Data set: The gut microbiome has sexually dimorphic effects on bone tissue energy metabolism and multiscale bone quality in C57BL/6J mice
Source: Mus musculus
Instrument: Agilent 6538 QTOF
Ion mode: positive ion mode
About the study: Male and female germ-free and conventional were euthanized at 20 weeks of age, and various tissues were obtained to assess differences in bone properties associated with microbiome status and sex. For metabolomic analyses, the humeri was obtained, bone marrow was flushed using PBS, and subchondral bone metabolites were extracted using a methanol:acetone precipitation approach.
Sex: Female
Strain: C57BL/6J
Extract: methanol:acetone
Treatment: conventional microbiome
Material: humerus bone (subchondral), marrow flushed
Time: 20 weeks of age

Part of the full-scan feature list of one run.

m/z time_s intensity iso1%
473.359 60 8.8e4 -
428.364 60 8.1e4 -
669.410 62 3.1e6 35
245.133 62 2.1e6 11
437.183 62 1.8e6 25
103.074 62 4.9e4 -
664.453 63 1.7e6 36
289.155 63 8.7e5 13
138.126 63 3.7e5 -
685.386 63 3.1e5 35
136.110 63 1.4e5 -
124.086 63 1.4e5 -
530.303 63 8.7e4 -
116.102 63 6.4e4 -
122.095 66 4.7e5 13
453.164 66 1.5e5 29
713.437 67 1.4e6 38
708.476 67 1.0e6 40
729.410 67 2.6e5 35
312.230 67 1.4e5 -
102.127 67 9.5e4 -
736.510 68 8.6e5 39
231.117 68 3.9e4 -
628.336 68 2.1e4 -
562.417 71 4.9e4 -
176.025 71 4.2e4 -
752.509 74 4.1e5 42
773.431 74 9.2e4 -
243.117 74 2.4e4 -
780.536 75 7.1e5 43
581.363 75 3.8e5 -
670.599 75 3.1e4 -
377.227 75 2.3e4 -
604.438 76 1.4e6 37
438.194 78 1.2e5 -
356.256 78 7.6e4 -
648.459 79 2.1e6 35
192.155 79 2.6e5 12
174.143 79 1.4e5 -
267.056 79 7.7e4 -
393.219 79 7.7e4 24
533.101 79 4.8e4 -
444.272 79 2.2e4 -
643.359 81 2.2e4 -
400.250 81 1.9e4 -
824.562 82 5.1e5 46
321.123 82 5.0e4 -
275.107 82 4.4e4 -
192.020 82 3.3e4 -
692.488 83 1.4e6 38
817.457 83 7.2e4 46
265.076 83 4.1e4 -
319.132 85 5.8e4 -
303.135 85 1.7e4 -
669.410 86 1.0e6 35
685.386 86 2.3e5 39
204.118 86 6.0e4 -
333.182 86 4.9e4 -
287.053 86 3.0e4 -
275.141 86 2.1e4 -
418.076 87 3.5e4 -
553.103 87 1.4e4 -
289.036 89 1.3e5 -
555.085 89 4.1e4 -
243.117 89 1.4e4 -
174.010 90 6.5e4 -
160.127 90 6.3e4 -
363.155 90 4.0e4 -
325.030 90 1.7e4 -
421.196 90 1.4e4 -
737.510 91 2.7e5 -
868.586 91 8.8e4 48
440.060 91 3.2e4 -
319.169 91 2.4e4 -
739.523 91 1.5e4 -
713.437 93 1.1e6 40
708.476 93 4.9e5 41
729.410 93 2.2e5 39
861.487 93 3.8e4 45
319.163 93 2.5e4 -
195.117 93 1.3e4 -
840.558 94 7.8e4 46
391.188 97 1.3e4 -
173.076 98 3.3e4 -
465.222 98 1.5e4 -
245.133 100 2.1e4 -
752.509 101 3.8e5 42
773.440 101 1.3e5 44
291.050 101 1.1e4 -
757.458 102 1.0e6 42
905.511 106 1.0e4 -
217.103 109 8.6e5 10
884.587 109 3.1e4 49
509.252 109 1.2e4 -
435.215 109 1.2e4 -
796.533 112 1.7e5 48
801.487 113 8.5e5 43
203.011 115 3.0e4 -
753.492 115 1.6e4 -
412.237 115 1.1e4 -
197.001 116 3.8e5 6
175.021 116 5.4e4 -
239.142 116 4.1e4 -
284.203 116 3.5e4 -
327.052 116 3.4e4 -
371.011 116 2.5e4 -
392.999 116 2.1e4 -
631.112 116 1.9e4 -
112.072 116 1.5e4 -
463.049 116 1.4e4 -
912.614 116 1.3e4 53
123.054 117 2.4e5 7
407.182 117 3.8e4 -
329.043 117 2.5e4 -
429.163 117 1.7e4 -
545.028 117 1.1e4 -
399.006 117 1.0e4 -
479.241 119 1.1e4 -
553.275 120 1.2e4 -
414.981 121 1.7e4 -
261.369 121 1.4e4 -
170.114 121 1.2e4 -
841.556 123 2.7e4 -
845.516 124 6.6e5 46
434.250 124 7.1e4 54
124.132 124 4.0e4 -
136.013 124 2.2e4 -
124.152 124 1.9e4 -
261.128 126 3.0e6 10
153.039 126 1.3e5 -
218.982 126 8.6e4 -
110.031 126 5.5e4 -
797.515 126 1.8e4 -
138.101 127 7.4e4 -
152.115 127 1.7e4 -
344.254 128 1.8e4 -
328.230 130 2.0e4 -
283.172 130 1.4e4 -
451.212 131 2.4e4 -
473.193 131 2.2e4 -
152.102 132 2.4e4 -
517.218 132 2.0e4 -
438.187 132 1.4e4 -
204.053 132 1.3e4 -
277.118 132 1.1e4 -
889.538 134 3.6e5 49
203.046 134 1.6e5 -
214.136 134 5.9e4 11
118.120 134 3.1e4 -
438.194 134 1.2e4 -
102.088 135 2.8e5 7
456.264 135 1.7e5 49
134.113 135 1.6e5 8
138.101 135 7.6e4 -
233.061 135 6.1e4 -
136.045 135 1.6e4 -
100.109 135 1.1e4 -
303.959 135 1.1e4 -
305.154 136 1.6e6 13
104.990 136 3.2e4 -
841.536 136 1.3e4 -
120.101 139 1.7e5 10
371.943 139 1.3e4 -
977.594 141 4.2e4 52
286.971 141 1.3e4 -
351.180 142 3.9e4 -
135.001 142 2.6e4 -
372.252 142 2.2e4 -
137.106 143 2.7e4 -
495.231 143 1.8e4 -
475.799 145 1.3e4 -
478.275 146 2.2e5 50
933.562 146 1.5e5 48
107.965 146 6.8e4 -
243.936 147 3.6e4 -
327.197 147 1.5e4 -
305.081 147 1.4e4 -
349.176 149 1.6e6 -
350.184 149 2.3e5 -
454.276 150 1.7e4 41
212.140 150 1.2e4 -
123.088 151 6.4e5 -
365.153 151 1.7e4 -
270.975 153 1.1e4 -
226.948 154 5.3e4 -
234.976 154 4.6e4 -
212.997 154 3.0e4 -
158.959 154 1.7e4 -
522.300 156 9.2e4 53
416.278 156 1.4e4 -
302.965 156 1.2e4 -
539.262 156 1.1e4 -
138.097 157 7.3e4 -
500.290 158 1.9e5 54
498.309 158 2.3e4 -
497.812 158 2.0e4 -
394.289 158 1.2e4 -
104.104 160 3.1e6 5
316.980 160 2.4e4 -
508.280 160 1.4e4 -
